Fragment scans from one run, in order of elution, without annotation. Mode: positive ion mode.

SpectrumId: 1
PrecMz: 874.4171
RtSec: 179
mz: [213.0871,284.1201,315.1356,343.1219,401.2021,402.2035,410.2076,456.2100,474.2185,502.2542,503.2600,553.2582,614.2773,721.3289,739.3196,757.3235,856.4035,874.4144]
intensity: [16,7,6,6,100,17,5,17,6,18,5,7,23,8,6,7,8,61]

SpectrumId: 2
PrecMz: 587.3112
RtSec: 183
mz: [84.0428,86.0945,120.0813,129.0988,213.1222,233.1619,234.1648,261.1565,408.6999,424.2355,457.2345,457.7375,458.2399,472.2680,533.1338,567.2621,584.1909,585.1875]
intensity: [6,7,8,12,8,13,6,15,8,6,100,49,13,7,7,6,7,13]

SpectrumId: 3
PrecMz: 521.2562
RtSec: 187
mz: [84.0425,86.0955,120.0770,129.1029,139.0347,173.1326,182.0812,195.1122,215.1394,229.1509,247.1471,265.0826,266.1117,273.0349,287.1002,310.1647,506.1776,521.2556]
intensity: [4,17,6,4,6,4,5,4,6,5,6,4,4,4,5,4,4,100]

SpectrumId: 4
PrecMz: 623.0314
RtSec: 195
mz: [331.9522,393.9699,395.9649,413.9772,415.9724,455.9866,457.9809,475.9954,477.9887,478.9907,485.0594,540.0052,541.0097,558.0147,623.0303]
intensity: [5,10,4,9,7,13,4,11,31,6,6,89,12,20,100]

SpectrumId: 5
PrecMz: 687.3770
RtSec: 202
mz: [136.0759,147.0719,199.1052,215.1368,245.1313,249.0875,297.1440,312.1906,313.1914,315.1992,357.1626,371.1847,387.1035,395.2230,413.2416,431.1912,685.2126,687.3787]
intensity: [2,1,2,4,1,1,1,24,2,1,1,1,1,1,2,1,1,100]

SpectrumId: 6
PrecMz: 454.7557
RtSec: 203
mz: [74.0583,86.0949,110.0706,116.0668,120.0781,129.1009,130.0844,161.0905,173.1254,235.1179,237.1212,317.1085,321.1098,326.2841,435.3345,436.3420,438.1631,453.1633]
intensity: [45,46,69,90,100,75,52,79,59,50,66,52,55,52,54,47,54,56]

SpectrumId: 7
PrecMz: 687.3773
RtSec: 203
mz: [70.0654,84.0835,86.0949,136.0747,189.1236,213.1217,221.0906,248.1228,261.1176,300.1884,312.1903,344.1014,359.1218,477.2209,684.1899,684.2331,685.2693,687.3780]
intensity: [8,5,10,4,3,3,3,4,3,4,11,3,3,3,3,4,4,100]

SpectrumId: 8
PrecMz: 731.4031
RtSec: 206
mz: [110.0667,143.1169,187.1407,217.0454,222.1380,243.1350,317.1148,329.1510,340.1591,372.1514,380.1553,482.5017,505.0392,599.2288,676.2716,728.3189,729.2585,731.4045]
intensity: [1,1,1,1,1,1,1,1,1,1,1,1,1,1,1,1,1,100]

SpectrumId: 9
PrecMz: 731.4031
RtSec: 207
mz: [70.0647,89.0581,120.0799,129.0987,182.0821,215.1388,279.1277,332.1307,357.1754,469.2130,535.2657,606.3209,712.3848,728.1768,728.2670,728.3269,729.3450,731.4053]
intensity: [2,3,2,4,2,4,2,3,2,2,2,3,2,2,4,3,2,100]

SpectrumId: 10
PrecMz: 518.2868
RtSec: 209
mz: [86.0937,116.0681,120.0800,132.1029,143.1165,199.1840,201.1208,263.1377,301.1844,392.1769,442.1884,471.1682,515.1721,515.2608,515.3068,516.2028,516.2490,516.2922]
intensity: [48,25,37,21,31,21,43,100,23,26,20,21,20,25,32,44,36,22]

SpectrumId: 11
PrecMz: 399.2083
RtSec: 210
mz: [72.0788,87.0573,110.0719,120.0795,129.1026,137.0584,217.1076,226.1185,336.1303,361.1842,374.6847,379.1590,380.1790,396.2017,396.7043,397.1509,397.2036,399.2085]
intensity: [7,6,9,19,16,6,8,6,6,6,8,6,6,25,20,7,16,100]

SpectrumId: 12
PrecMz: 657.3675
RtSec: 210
mz: [70.0642,84.0799,86.0935,136.0746,155.0811,156.0751,159.0772,160.0944,201.1255,227.0976,229.1578,319.0844,375.1240,427.1321,543.1949,654.2665,655.2395,657.3723]
intensity: [7,8,8,7,10,6,6,6,6,6,8,6,6,6,7,6,6,100]

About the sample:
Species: Homo sapiens
Acquired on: maXis
Preparation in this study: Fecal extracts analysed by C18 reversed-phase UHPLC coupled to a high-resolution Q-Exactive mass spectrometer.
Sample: clinical group: ulcerative colitis; material: feces
Study: IBD Severity Part 2 Human Samples
Tags: Human, IBD, Fecal, Serum
